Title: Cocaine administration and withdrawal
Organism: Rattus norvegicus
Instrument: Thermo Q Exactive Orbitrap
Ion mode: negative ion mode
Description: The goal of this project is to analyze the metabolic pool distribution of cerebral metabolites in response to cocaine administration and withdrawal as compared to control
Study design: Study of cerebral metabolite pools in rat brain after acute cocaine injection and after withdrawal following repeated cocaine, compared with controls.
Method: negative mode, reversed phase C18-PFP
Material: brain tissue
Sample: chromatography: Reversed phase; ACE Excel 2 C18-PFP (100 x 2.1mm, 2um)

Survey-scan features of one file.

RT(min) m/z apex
0.55 422.2 9.2e3
0.55 404.2 6.0e3
0.56 205.0 3.3e4
0.56 191.0 1.6e4
0.56 237.1 1.0e4
0.57 579.1 5.9e3
0.57 303.1 1.2e4
0.58 288.1 5.4e3
0.59 319.0 3.2e4
0.59 231.0 2.9e4
0.59 518.9 2.4e4
0.59 484.6 2.1e4
0.59 236.1 1.4e4
0.59 514.6 1.3e4
0.59 691.7 8.7e3
0.59 616.7 8.3e3
0.59 636.4 7.6e3
0.59 603.0 6.8e3
0.59 213.0 6.2e3
0.60 586.5 3.6e4
0.60 85.1 2.7e4
0.60 552.6 2.3e4
0.60 488.0 2.2e4
0.60 569.6 2.0e4
0.60 143.0 2.0e4
0.60 294.9 1.6e4
0.60 626.7 1.2e4
0.60 593.9 1.0e4
0.60 657.7 8.8e3
0.60 490.4 8.1e3
0.60 650.6 6.3e3
0.61 390.1 4.3e4
0.61 229.0 3.6e4
0.61 528.8 3.3e4
0.61 464.0 2.6e4
0.61 560.0 2.4e4
0.61 424.8 2.4e4
0.61 327.0 2.4e4
0.61 199.1 1.9e4
0.61 416.9 1.3e4
0.61 601.1 1.1e4
0.61 286.0 7.9e3
0.61 139.0 5.6e3
0.61 240.0 5.4e3
0.61 510.3 5.2e3
0.61 484.9 3.2e4
0.61 531.6 3.2e4
0.61 582.9 3.0e4
0.61 144.3 2.0e4
0.61 433.8 1.7e4
0.61 528.1 1.6e4
0.61 534.7 1.1e4
0.61 953.4 7.7e3
0.61 649.7 6.1e3
0.62 430.1 4.7e4
0.62 243.3 3.9e4
0.62 238.1 3.5e4
0.62 318.0 2.5e4
0.62 633.9 1.9e4
0.62 260.1 1.9e4
0.62 254.1 1.2e4
0.62 436.8 1.1e4
0.62 656.7 1.0e4
0.62 625.9 7.3e3
0.62 940.7 7.2e3
0.62 591.8 4.3e4
0.62 160.1 3.8e4
0.62 241.0 3.3e4
0.62 193.1 3.1e4
0.62 623.0 2.5e4
0.62 263.1 1.3e4
0.62 113.0 1.1e4
0.62 538.7 7.8e3
0.62 873.0 5.7e3
0.63 391.9 4.7e4
0.63 159.1 2.8e4
0.63 207.0 2.8e4
0.63 190.1 2.0e4
0.63 415.1 1.3e4
0.63 515.8 8.9e3
0.63 723.7 5.6e3
0.64 364.1 4.1e4
0.64 315.1 3.0e4
0.64 253.1 3.0e4
0.64 204.0 2.6e4
0.64 266.1 1.8e4
0.64 182.0 1.7e4
0.64 606.1 4.5e4
0.64 271.1 3.2e4
0.64 413.1 3.0e4
0.64 294.0 1.4e4
0.64 206.1 1.1e4
0.65 291.9 4.3e4
0.65 383.0 3.9e4
0.65 287.1 3.3e4
0.65 272.0 3.2e4
0.65 217.1 3.1e4
0.65 805.1 2.6e4
0.65 746.6 2.6e4
0.65 980.0 2.5e4
0.65 200.2 2.5e4
0.65 230.0 2.4e4
0.65 329.0 2.4e4
0.65 416.9 2.4e4
0.65 867.8 2.3e4
0.65 840.9 2.2e4
0.65 644.1 2.2e4
0.65 476.0 1.9e4
0.65 565.9 1.9e4
0.65 755.7 1.8e4
0.65 788.9 1.8e4
0.65 249.1 1.7e4
0.65 681.0 1.7e4
0.65 533.0 1.6e4
0.65 544.9 1.5e4
0.65 380.0 1.5e4
0.66 272.9 4.3e4
0.66 388.8 4.0e4
0.66 320.0 3.9e4
0.66 393.1 3.6e4
0.66 172.0 3.5e4
0.66 201.0 3.5e4
0.66 450.7 3.5e4
0.66 445.8 3.5e4
0.66 377.0 3.2e4
0.66 295.9 3.0e4
0.66 432.9 3.0e4
0.66 523.9 2.9e4
0.66 802.7 2.9e4
0.66 749.7 2.8e4
0.66 809.1 2.8e4
0.66 964.2 2.6e4
0.66 516.8 2.6e4
0.66 288.0 2.6e4
0.66 473.9 2.5e4
0.66 511.0 2.5e4
0.66 776.7 2.5e4
0.66 750.7 2.5e4
0.66 513.4 2.5e4
0.66 668.8 2.5e4
0.66 573.7 2.5e4
0.66 435.0 2.5e4
0.66 595.8 2.5e4
0.66 371.0 2.4e4
0.66 796.1 2.4e4
0.66 786.7 2.3e4
0.66 682.6 2.2e4
0.66 470.1 2.2e4
0.66 589.5 2.2e4
0.66 551.3 2.2e4
0.66 282.1 2.2e4
0.66 438.0 2.1e4
0.66 541.0 2.1e4
0.66 518.8 2.1e4
0.66 708.8 2.1e4
0.66 947.6 2.1e4
0.66 213.0 2.1e4
0.66 433.9 2.0e4
0.66 792.3 2.0e4
0.66 378.0 2.0e4
0.66 832.8 2.0e4
0.66 579.9 2.0e4
0.66 863.6 2.0e4
0.66 601.0 1.9e4
0.66 449.0 1.9e4
0.66 564.8 1.9e4
0.66 613.8 1.9e4
0.66 588.0 1.8e4
0.66 468.9 1.8e4
0.66 734.8 1.8e4
0.66 569.1 1.8e4
0.66 199.1 1.8e4
0.66 631.9 1.7e4
0.66 487.1 1.7e4
0.66 913.7 1.7e4
0.66 603.9 1.7e4
0.66 475.0 1.7e4
0.66 498.8 1.6e4
0.66 641.8 1.6e4
0.66 294.9 1.5e4
0.66 874.7 1.5e4
0.66 572.9 1.4e4
0.66 645.9 1.3e4
0.66 579.0 1.2e4
0.66 943.2 1.2e4
0.66 598.0 1.2e4
0.66 400.1 4.6e4
0.66 189.0 4.3e4
0.66 451.8 3.8e4
0.66 895.1 3.7e4
0.66 429.0 3.7e4
0.66 541.9 3.3e4
0.66 438.9 3.2e4
0.66 897.9 3.1e4
0.66 601.9 2.9e4
0.66 999.6 2.9e4
0.66 588.8 2.9e4
0.66 879.0 2.9e4
0.66 202.1 2.9e4
0.66 977.4 2.8e4
